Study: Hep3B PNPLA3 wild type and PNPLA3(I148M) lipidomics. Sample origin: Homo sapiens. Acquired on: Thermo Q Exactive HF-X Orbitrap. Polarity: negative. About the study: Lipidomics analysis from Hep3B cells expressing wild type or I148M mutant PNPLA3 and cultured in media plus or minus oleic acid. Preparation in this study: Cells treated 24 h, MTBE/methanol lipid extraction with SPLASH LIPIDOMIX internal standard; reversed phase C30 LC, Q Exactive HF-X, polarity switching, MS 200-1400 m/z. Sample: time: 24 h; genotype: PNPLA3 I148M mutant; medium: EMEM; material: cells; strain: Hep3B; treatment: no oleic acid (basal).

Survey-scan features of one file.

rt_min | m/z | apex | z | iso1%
18.61 | 917.7055 | 6.9e4 | - | -
18.61 | 741.5690 | 4.3e4 | - | -
18.62 | 1393.9140 | 1.1e5 | 1 | 94
18.62 | 739.6574 | 7.6e4 | 1 | 43
18.62 | 1497.9742 | 7.0e4 | 1 | 77
18.62 | 743.6339 | 4.3e4 | - | -
18.62 | 676.6621 | 4.2e4 | - | -
18.64 | 712.6382 | 1.0e5 | - | -
18.64 | 462.3226 | 4.3e4 | - | -
18.65 | 537.5253 | 2.5e5 | - | -
18.65 | 1435.9703 | 1.3e5 | 1 | 76
18.67 | 916.7024 | 1.2e5 | - | -
18.67 | 229.9056 | 5.0e4 | - | -
18.67 | 1623.8895 | 4.3e4 | 1 | 71
18.67 | 849.6784 | 4.1e4 | - | -
18.68 | 1419.9302 | 3.6e5 | 1 | 92
18.68 | 698.4713 | 9.9e4 | 2 | 82
18.68 | 213.9105 | 4.4e4 | - | -
18.70 | 890.6867 | 1.1e5 | 1 | 63
18.70 | 1481.9008 | 3.7e4 | - | -
18.71 | 1487.9185 | 1.3e5 | 1 | 66
18.71 | 1555.9051 | 7.8e4 | 1 | 74
18.71 | 748.6185 | 4.9e4 | - | -
18.71 | 1011.8118 | 4.7e4 | 1 | 85
18.74 | 840.6213 | 4.1e4 | - | -
18.77 | 1513.9338 | 1.5e5 | 1 | 97
18.77 | 1581.9206 | 8.8e4 | 1 | 93
18.77 | 820.7410 | 5.2e4 | - | -
18.77 | 1499.9899 | 4.2e4 | - | -
18.79 | 1473.9770 | 2.4e5 | 1 | 88
18.79 | 711.4794 | 1.6e5 | 2 | 83
18.79 | 481.3323 | 9.8e4 | - | -
18.79 | 473.2826 | 9.3e4 | 1 | 36
18.79 | 808.7410 | 5.1e4 | - | -
18.79 | 1507.9139 | 4.7e4 | 1 | 97
18.80 | 860.5911 | 1.5e5 | - | -
18.80 | 214.3963 | 6.5e4 | - | -
18.80 | 1649.9086 | 4.8e4 | 1 | 92
18.80 | 595.5676 | 4.5e4 | - | -
18.80 | 834.7555 | 4.2e4 | - | -
